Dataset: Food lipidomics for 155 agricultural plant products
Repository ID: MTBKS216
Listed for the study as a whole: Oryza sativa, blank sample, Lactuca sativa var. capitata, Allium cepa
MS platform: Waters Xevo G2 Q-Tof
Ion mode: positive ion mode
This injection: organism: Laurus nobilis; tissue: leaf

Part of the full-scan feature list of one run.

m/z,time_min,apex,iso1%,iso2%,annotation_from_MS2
891.523,5.28,2.8e3,-,-,
844.682,5.30,1.8e4,52,20,C48H93NO10 [M+H]+
580.542,5.32,6.0e3,43,-,
586.536,5.32,3.3e3,49,-,
530.492,5.34,2.7e3,-,-,
800.649,5.36,2.8e3,58,-,
871.575,5.37,3.1e3,-,-,
679.612,5.38,5.6e3,-,-,
748.652,5.38,4.4e3,-,-,
612.551,5.39,2.8e4,42,10,C37H74NO5+
313.271,5.39,3.8e3,13,-,
595.525,5.41,3.4e3,-,-,
564.496,5.43,7.5e3,43,-,
749.616,5.45,8.2e4,54,17,
784.653,5.45,4.2e4,49,20,
785.655,5.45,2.5e4,33,-,
767.635,5.45,1.2e4,40,-,
766.636,5.45,1.1e4,-,-,
826.680,5.45,1.1e4,-,-,
875.524,5.45,9.7e3,40,-,
873.526,5.45,7.1e3,65,-,
825.677,5.45,6.8e3,-,-,
535.425,5.45,6.0e3,28,-,
545.505,5.45,4.5e3,41,-,
798.666,5.45,3.1e3,-,-,
599.478,5.45,2.8e3,-,-,
789.612,5.45,2.8e3,-,-,
940.714,5.45,2.7e3,62,-,
552.428,5.48,1.3e4,47,11,
827.694,5.48,3.8e3,-,-,
191.107,5.48,3.7e3,-,-,
858.695,5.53,2.9e3,57,-,
893.532,5.56,1.2e5,74,42,
638.566,5.56,3.5e3,-,-,
892.525,5.58,1.1e4,-,-,
593.596,5.64,3.6e3,-,-,
854.679,5.67,4.9e4,61,16,C53H92NO7+
628.545,5.67,1.7e4,47,7,TG 34:0; C37H70O6 [M+NH4]+
816.716,5.69,4.1e4,60,18,
682.631,5.69,2.9e3,-,-,
857.736,5.72,4.2e3,-,-,
858.753,5.72,3.0e3,52,-,
465.500,5.74,2.9e3,-,-,
872.714,5.76,6.2e3,-,-,
977.741,5.76,3.5e3,-,-,
747.674,5.79,4.5e4,60,19,
765.684,5.79,2.4e4,59,17,
800.721,5.79,1.8e4,66,20,
841.749,5.79,9.4e3,-,-,
842.757,5.79,8.8e3,42,-,
889.589,5.79,3.8e3,47,90,
875.534,5.79,3.3e3,45,-,
843.778,5.79,2.8e3,-,-,
784.655,5.81,7.3e3,57,-,
828.750,5.81,3.1e3,53,44,
814.738,5.81,2.9e3,-,-,
1052.769,5.86,3.3e4,71,25,
802.735,5.89,3.0e3,-,-,
767.699,5.93,4.8e3,48,-,
798.634,5.95,4.3e4,61,16,
839.660,5.95,3.3e3,-,-,
856.695,5.97,3.1e4,61,20,
980.756,6.00,3.5e3,-,-,
912.696,6.00,3.2e3,-,-,
747.602,6.06,8.7e4,56,18,
765.618,6.06,2.0e4,53,-,
823.661,6.06,1.3e4,-,-,
824.675,6.06,1.3e4,28,12,
764.629,6.06,8.0e3,-,-,
787.598,6.06,4.5e3,58,-,
810.666,6.06,4.3e3,65,-,
830.676,6.06,3.8e3,-,-,
597.462,6.06,3.2e3,-,-,
529.400,6.06,2.8e3,-,-,
784.647,6.09,1.9e4,40,-,
822.617,6.09,1.2e4,-,-,
874.514,6.09,2.8e3,-,-,
871.566,6.12,5.4e5,60,19,
648.603,6.12,3.6e4,-,-,
1054.783,6.12,3.3e4,61,-,
650.611,6.12,4.3e3,-,-,
782.639,6.20,7.3e4,60,-,
832.697,6.20,6.9e4,60,-,Sitoindoside I; C51H90O7 [M+NH4]+
657.581,6.20,9.8e3,25,-,
397.380,6.20,8.0e3,32,-,
569.432,6.20,5.3e3,35,14,
568.421,6.20,2.8e3,-,-,
768.661,6.23,1.9e5,58,17,C53H86NO2+
857.529,6.23,1.6e4,48,110,
751.635,6.23,7.8e3,-,-,
151.075,6.23,4.4e3,-,-,
766.645,6.27,4.5e4,60,-,
688.487,6.27,2.7e3,25,-,
858.716,6.29,1.7e4,65,16,C53H96NO7+
800.726,6.29,5.8e3,65,-,
586.514,6.31,3.0e3,-,-,
1030.786,6.33,1.2e4,70,22,
884.782,6.33,8.1e3,63,20,
648.604,6.37,9.0e4,53,13,
737.475,6.37,1.3e4,52,94,
